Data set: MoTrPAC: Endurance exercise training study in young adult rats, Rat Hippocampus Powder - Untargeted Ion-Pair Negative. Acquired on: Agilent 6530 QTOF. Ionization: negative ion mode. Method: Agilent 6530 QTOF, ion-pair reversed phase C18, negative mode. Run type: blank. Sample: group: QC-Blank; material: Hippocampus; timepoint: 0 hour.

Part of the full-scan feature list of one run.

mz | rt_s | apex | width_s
807.941 | 1023 | 7.0e2 | 41
734.618 | 1023 | 6.9e2 | 11
431.988 | 1023 | 6.9e2 | 19
715.038 | 1024 | 8.6e2 | 43
702.202 | 1024 | 8.2e2 | 11
256.235 | 1024 | 7.0e2 | 21
781.570 | 1025 | 1.1e3 | 23
835.540 | 1025 | 8.5e2 | 28
742.650 | 1025 | 8.3e2 | 21
572.310 | 1026 | 1.3e3 | 9
820.631 | 1026 | 9.7e2 | 15
1016.516 | 1026 | 8.6e2 | 30
929.571 | 1026 | 7.5e2 | 8
742.808 | 1026 | 7.5e2 | 30
750.070 | 1026 | 7.3e2 | 16
957.617 | 1027 | 1.4e3 | 7
801.609 | 1027 | 1.1e3 | 31
888.573 | 1027 | 8.5e2 | 27
468.283 | 1027 | 8.4e2 | 10
833.569 | 1027 | 7.2e2 | 8
780.560 | 1028 | 9.3e2 | 18
871.572 | 1028 | 9.1e2 | 28
704.583 | 1029 | 1.3e3 | 7
670.628 | 1029 | 1.2e3 | 27
783.567 | 1029 | 7.4e2 | 8
743.639 | 1030 | 9.0e2 | 16
483.900 | 1030 | 7.6e2 | 5
810.910 | 1030 | 7.2e2 | 7
1020.603 | 1031 | 9.8e2 | 7
750.551 | 1031 | 7.6e2 | 14
623.572 | 1031 | 7.5e2 | 21
799.540 | 1031 | 7.5e2 | 10
845.592 | 1033 | 9.0e2 | 50
805.566 | 1034 | 1.3e3 | 30
937.522 | 1034 | 7.8e2 | 11
926.584 | 1034 | 7.2e2 | 13
494.329 | 1035 | 1.5e3 | 27
813.604 | 1035 | 9.2e2 | 9
832.571 | 1035 | 6.9e2 | 11
803.613 | 1036 | 9.6e2 | 15
861.575 | 1036 | 7.5e2 | 12
821.633 | 1037 | 8.5e2 | 16
1016.512 | 1037 | 8.0e2 | 10
847.954 | 1037 | 7.9e2 | 13
845.575 | 1037 | 7.7e2 | 8
653.858 | 1040 | 8.8e2 | 19
747.567 | 1040 | 8.5e2 | 7
683.614 | 1040 | 8.2e2 | 19
132.923 | 1041 | 9.9e2 | 14
281.249 | 1041 | 7.0e2 | 11
835.048 | 1042 | 8.1e2 | 26
422.212 | 1043 | 1.1e3 | 12
788.542 | 1043 | 7.6e2 | 18
864.604 | 1044 | 8.2e2 | 16
820.627 | 1045 | 1.2e3 | 5
340.208 | 1045 | 9.3e2 | 9
1089.976 | 1046 | 7.5e2 | 8
743.813 | 1046 | 7.3e2 | 9
872.571 | 1047 | 7.6e2 | 25
